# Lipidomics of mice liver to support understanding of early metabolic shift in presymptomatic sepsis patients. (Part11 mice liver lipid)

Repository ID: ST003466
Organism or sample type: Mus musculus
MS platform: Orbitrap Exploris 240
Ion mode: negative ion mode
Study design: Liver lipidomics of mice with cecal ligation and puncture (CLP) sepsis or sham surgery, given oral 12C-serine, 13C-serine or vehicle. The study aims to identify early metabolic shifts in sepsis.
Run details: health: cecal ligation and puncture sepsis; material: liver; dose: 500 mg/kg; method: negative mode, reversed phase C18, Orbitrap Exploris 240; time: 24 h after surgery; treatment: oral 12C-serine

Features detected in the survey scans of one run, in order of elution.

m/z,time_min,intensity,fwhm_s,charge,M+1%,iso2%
1486.350,14.67,2.6e5,3,1,107,-
1459.335,14.67,2.5e5,3,1,131,-
313.078,14.67,1.8e5,4,1,18,-
1483.344,14.67,1.8e5,3,1,137,86
1482.343,14.67,1.1e5,3,-,-,-
224.027,14.67,7.6e4,3,-,-,-
297.047,14.68,7.5e4,3,-,-,-
370.886,14.69,7.9e4,59,-,-,-
785.536,14.76,1.6e5,4,1,48,-
713.575,14.77,2.4e5,4,1,43,9
781.562,14.77,1.7e5,4,1,39,-
784.404,14.77,8.0e4,5,1,38,82
1188.252,14.81,7.3e4,7,1,100,79
682.635,14.82,7.3e4,4,1,44,-
1405.326,14.83,1.2e5,3,1,100,-
1157.168,14.84,8.9e4,9,1,114,-
223.028,14.88,3.4e5,4,-,-,-
313.078,14.88,1.0e5,5,1,25,-
1160.166,14.88,9.1e4,7,-,-,-
203.087,14.89,1.6e5,5,-,-,-
300.902,14.89,1.5e5,164,-,-,-
572.852,14.89,1.3e5,53,-,-,-
764.593,14.89,1.3e5,5,1,69,-
395.908,14.89,1.1e5,57,-,-,-
773.495,14.89,9.6e4,4,1,64,62
203.074,14.89,7.9e4,5,-,-,-
788.643,14.89,7.6e4,3,-,-,-
783.523,14.90,9.3e4,3,1,79,-
201.071,14.90,6.9e4,5,-,-,-
708.651,15.03,1.1e5,9,-,-,-
686.622,15.05,9.7e4,4,1,41,36
713.641,15.05,7.3e4,5,1,53,-
223.028,15.06,2.7e5,3,-,-,-
696.651,15.06,2.0e5,4,1,46,13
1480.345,15.06,8.1e4,4,1,98,74
1395.933,15.12,1.3e5,5,1,81,46
1443.931,15.16,2.8e5,5,1,92,43
261.892,15.20,7.3e4,30,-,-,-
346.018,15.21,2.1e5,70,-,-,-
723.478,15.21,1.0e5,5,2,95,-
